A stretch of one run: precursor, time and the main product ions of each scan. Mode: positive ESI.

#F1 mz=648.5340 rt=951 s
250.1032 [149]
271.1747 [41]
296.1425 [70]
339.2619 [41]
414.3780 [47]
421.4127 [61]
444.3861 [47]
470.3707 [61]
484.3828 [51]
498.4211 [48]
507.4471 [407]
512.5241 [62]
524.3751 [70]
536.5037 [51]
538.4323 [60]
552.4801 [57]
566.5682 [50]
592.4780 [185]
606.5892 [141]
630.5104 [1000]
631.5214 [64]

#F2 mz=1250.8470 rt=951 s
444.4233 [56]
561.5407 [42]
806.6918 [46]
827.4891 [47]
837.4879 [80]
851.5516 [46]
1156.9973 [55]
1163.9464 [71]
1164.8798 [117]
1174.9839 [42]
1181.7028 [49]
1214.7294 [61]
1218.7795 [148]
1232.9543 [1000]
1233.8073 [155]

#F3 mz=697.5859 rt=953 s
250.1102 [99]
498.5201 [56]
566.5602 [121]
592.5608 [46]
630.5613 [132]
648.5561 [1000]
679.6289 [233]
680.6688 [81]

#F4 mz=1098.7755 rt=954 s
615.4846 [75]
616.4771 [93]
617.4493 [55]
634.4551 [70]
635.4120 [83]
643.4343 [158]
657.5016 [204]
661.4290 [573]
671.4542 [146]
675.4468 [772]
689.4190 [569]
702.6400 [47]
703.4890 [130]
766.8649 [62]
784.6238 [42]
832.7885 [43]
834.8389 [45]
933.7194 [57]
985.8075 [46]
1062.6805 [78]
1067.0023 [102]
1080.8678 [1000]
1081.6764 [61]

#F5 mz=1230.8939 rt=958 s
1230.0256 [5]
1230.1521 [5]
1230.2776 [6]
1230.3990 [6]
1230.8931 [1000]
1231.3319 [6]

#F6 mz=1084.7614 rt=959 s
625.4487 [48]
643.4348 [468]
661.4012 [1000]
1066.8231 [165]

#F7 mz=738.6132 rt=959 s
680.5604 [43]
702.7112 [103]
703.6006 [80]
710.4620 [45]
719.6525 [260]
720.6262 [1000]
721.5586 [126]

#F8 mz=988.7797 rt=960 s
111.0437 [7]
115.0751 [6]
143.0700 [25]
988.7766 [1000]

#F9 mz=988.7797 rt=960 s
970.8267 [1000]

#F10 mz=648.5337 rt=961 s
95.0850 [81]
100.0387 [114]
109.1008 [80]
121.1007 [58]
123.1163 [69]
135.1163 [80]
147.1165 [67]
149.1321 [100]
154.1223 [173]
159.1167 [68]
161.1320 [75]
163.1478 [170]
173.1324 [58]
175.1480 [73]
177.1635 [77]
187.1476 [71]
189.1631 [93]
191.1790 [61]
198.1121 [240]
201.1633 [61]
203.1789 [106]
215.1787 [62]
217.1941 [83]
228.1591 [63]
240.1588 [69]
243.2096 [62]
250.1795 [179]
252.1950 [69]
257.2261 [64]
271.2415 [95]
292.2255 [69]
296.2207 [102]
339.3038 [64]
592.3635 [79]
630.5247 [62]
648.5383 [1000]

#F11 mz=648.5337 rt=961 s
250.1722 [208]
252.1417 [85]
271.2934 [45]
292.2539 [53]
296.2322 [68]
339.3563 [51]
346.2054 [44]
377.3402 [75]
386.3724 [41]
412.2945 [82]
421.4234 [48]
430.3256 [86]
442.4613 [48]
444.4054 [46]
456.5110 [51]
458.4342 [57]
470.3591 [61]
472.4283 [50]
478.3821 [52]
482.3108 [51]
484.4889 [67]
496.4723 [47]
498.5320 [108]
507.5171 [184]
510.4502 [55]
512.4106 [47]
524.4528 [77]
536.4988 [79]
538.4426 [111]
552.6033 [77]
566.6262 [48]
592.4603 [240]
606.5255 [156]
630.5377 [1000]
631.5576 [75]

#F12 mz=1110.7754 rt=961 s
592.3789 [42]
625.3983 [44]
643.4112 [475]
661.3776 [1000]
1092.8086 [194]

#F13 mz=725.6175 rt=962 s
198.0752 [48]
250.1322 [188]
252.1662 [101]
271.2316 [46]
278.1638 [51]
292.2063 [72]
296.1876 [48]
318.2574 [42]
344.3468 [41]
426.3410 [53]
453.4377 [89]
498.4482 [62]
566.5067 [82]
630.6065 [74]
648.6135 [425]
667.6307 [48]
680.5724 [78]
689.5937 [130]
706.8862 [247]
707.6915 [1000]
708.5805 [68]

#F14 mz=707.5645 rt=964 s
132.1018 [56]
184.0731 [74]
185.1647 [228]
199.1805 [91]
213.1595 [94]
227.1755 [67]
231.1701 [343]
364.3203 [84]
376.3934 [78]
382.3310 [61]
435.4289 [50]
436.4142 [161]
449.4096 [1000]
477.4041 [833]
495.4148 [42]
591.5448 [405]
605.5613 [274]
665.5822 [310]
689.5087 [43]

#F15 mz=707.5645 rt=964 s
231.1128 [197]
344.2567 [130]
477.4170 [144]
576.4976 [149]
590.5497 [86]
594.4731 [1000]
608.4813 [629]
633.5909 [158]
647.5685 [111]
665.6331 [139]
679.6826 [58]
688.7756 [71]
689.6162 [301]

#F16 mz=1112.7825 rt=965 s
593.3812 [51]
626.4933 [44]
643.4062 [210]
644.4221 [436]
645.4226 [343]
661.3784 [401]
662.3989 [1000]
663.4119 [692]
947.7529 [49]
1094.8243 [454]

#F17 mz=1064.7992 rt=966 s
586.4592 [40]
609.5366 [77]
613.5283 [60]
622.6829 [40]
623.5262 [185]
627.3969 [444]
639.5565 [66]
641.4734 [768]
686.3948 [41]
723.5721 [42]
733.7056 [70]
820.9161 [41]
861.2684 [47]
928.4219 [106]
934.0140 [71]
975.3420 [49]
978.6676 [45]
996.8434 [79]
1005.0263 [50]
1006.7480 [119]
1018.9511 [43]
1022.2522 [71]
1028.9012 [132]
1032.8462 [92]
1033.9607 [41]
1036.7966 [86]
1046.7317 [1000]
1047.5826 [101]

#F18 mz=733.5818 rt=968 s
231.1477 [133]
344.2875 [96]
503.4586 [147]
602.6065 [139]
616.6079 [55]
620.5154 [1000]
634.5131 [365]
705.6728 [48]
715.6717 [125]

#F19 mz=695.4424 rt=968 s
583.3801 [105]
621.4577 [55]
639.4407 [1000]
647.4971 [579]
676.6577 [57]
677.6147 [212]

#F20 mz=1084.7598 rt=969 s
629.4210 [127]
643.3959 [401]
647.4260 [259]
661.4547 [1000]
679.4066 [41]
919.7026 [44]
1066.8058 [276]

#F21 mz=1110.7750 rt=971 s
643.4183 [403]
647.4962 [46]
661.4477 [1000]
1052.9351 [121]
1092.7811 [203]

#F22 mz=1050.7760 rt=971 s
609.4476 [393]
627.4189 [1000]
919.8091 [72]
1032.7660 [257]
1050.7900 [41]

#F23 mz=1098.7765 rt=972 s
592.5200 [73]
625.4119 [54]
643.4329 [519]
657.5211 [346]
661.3889 [1000]
662.0556 [43]
675.4448 [845]
766.8193 [98]
898.7981 [47]
915.8130 [40]
933.8214 [64]
1062.9164 [56]
1080.8206 [538]

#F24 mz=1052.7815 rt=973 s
559.5642 [41]
609.4558 [196]
610.5006 [401]
611.4855 [300]
627.4982 [519]
628.4951 [1000]
629.4705 [761]
921.8093 [52]
1034.8540 [479]

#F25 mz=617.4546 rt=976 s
409.3156 [112]
425.3192 [91]
481.3572 [122]
493.3542 [131]
548.8371 [66]
549.4498 [1000]
599.4601 [232]

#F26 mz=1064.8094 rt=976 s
627.5678 [48]
641.5379 [126]
926.6620 [74]
928.7971 [69]
951.9137 [51]
996.8170 [46]
1006.8414 [48]
1011.0237 [40]
1021.7123 [67]
1028.3423 [55]
1029.0903 [170]
1032.4143 [62]
1046.8146 [1000]
1047.9597 [194]

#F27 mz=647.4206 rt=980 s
423.1917 [93]
479.2634 [437]
480.2741 [48]
535.3111 [511]
536.3756 [58]
591.4107 [1000]
605.6422 [108]
611.6089 [51]
628.6451 [189]
629.5726 [712]

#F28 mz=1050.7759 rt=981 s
558.4328 [51]
591.5010 [50]
609.4300 [386]
627.4498 [1000]
919.8784 [92]
1032.8387 [242]

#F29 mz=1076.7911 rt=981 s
558.4077 [51]
609.4287 [376]
627.4627 [1000]
945.7887 [44]
1058.8466 [255]

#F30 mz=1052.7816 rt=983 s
559.4298 [58]
609.4139 [172]
610.4957 [389]
611.4451 [275]
627.4722 [500]
628.4506 [1000]
629.4617 [690]
903.8549 [48]
921.7395 [65]
1034.8292 [508]

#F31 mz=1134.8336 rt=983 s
627.4424 [230]
1076.7925 [1000]

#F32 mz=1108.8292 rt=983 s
90.0329 [121]
137.1833 [134]
151.0990 [133]
342.1222 [141]
476.8758 [174]
493.4001 [316]
496.3077 [200]
517.9122 [166]
527.4263 [125]
527.4917 [133]
551.6205 [159]
591.3825 [168]
606.4843 [213]
609.3931 [1000]
627.4109 [263]
628.0013 [142]
641.6322 [157]
650.5511 [176]
660.2295 [130]
688.2880 [158]

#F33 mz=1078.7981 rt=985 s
559.5464 [59]
592.4557 [49]
593.5176 [46]
609.4608 [238]
610.4750 [443]
611.4557 [314]
627.5104 [510]
628.4597 [1000]
629.4595 [755]
947.8260 [61]
1060.8661 [485]

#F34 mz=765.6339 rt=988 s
184.0730 [58]
376.3930 [130]
435.4301 [105]
436.4141 [265]
439.4248 [79]
481.4355 [77]
605.5608 [1000]
623.5712 [236]
647.5710 [43]
723.6237 [247]
765.6348 [170]

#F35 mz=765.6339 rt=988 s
605.6902 [112]
629.6611 [217]
647.6547 [1000]
665.6688 [617]
723.7137 [437]
747.6077 [515]

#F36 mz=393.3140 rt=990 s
199.0758 [74]
211.0932 [94]
227.1157 [42]
251.1594 [67]
267.1651 [327]
268.1600 [1000]
269.1695 [291]
283.2156 [94]
291.2024 [53]
297.2346 [59]
309.1907 [133]
323.2156 [67]
335.2664 [303]
375.3542 [390]

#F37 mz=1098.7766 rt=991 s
592.4875 [60]
625.4218 [42]
643.4055 [398]
657.4003 [154]
661.4186 [1000]
675.4510 [338]
933.7141 [53]
1080.8065 [317]

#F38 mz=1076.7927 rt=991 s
558.4156 [47]
591.3414 [43]
609.3602 [398]
627.4281 [1000]
945.8183 [47]
1058.7897 [302]

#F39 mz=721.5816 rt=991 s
245.1609 [116]
358.2855 [78]
477.4512 [80]
590.5784 [124]
608.5035 [1000]
693.5604 [46]
703.6114 [102]

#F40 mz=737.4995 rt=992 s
380.3457 [151]
439.4187 [41]
582.5761 [197]
595.5628 [49]
596.5369 [94]
677.6253 [44]
678.9894 [59]
679.6199 [147]
691.7907 [46]
700.6923 [42]
701.7269 [108]
705.7696 [43]
718.6816 [361]
719.6158 [1000]
720.6155 [75]

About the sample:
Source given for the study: soil microbial community
MS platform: LTQ Orbitrap Velos Pro
Treatment: rewetting with water to 19% gravimetric water
Time: 180 min after wet-up
Method: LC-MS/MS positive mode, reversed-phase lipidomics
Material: arid grassland soil
Dataset: Influence of drought and wet-up on the soil lipidome (PNNL Soils SFA)
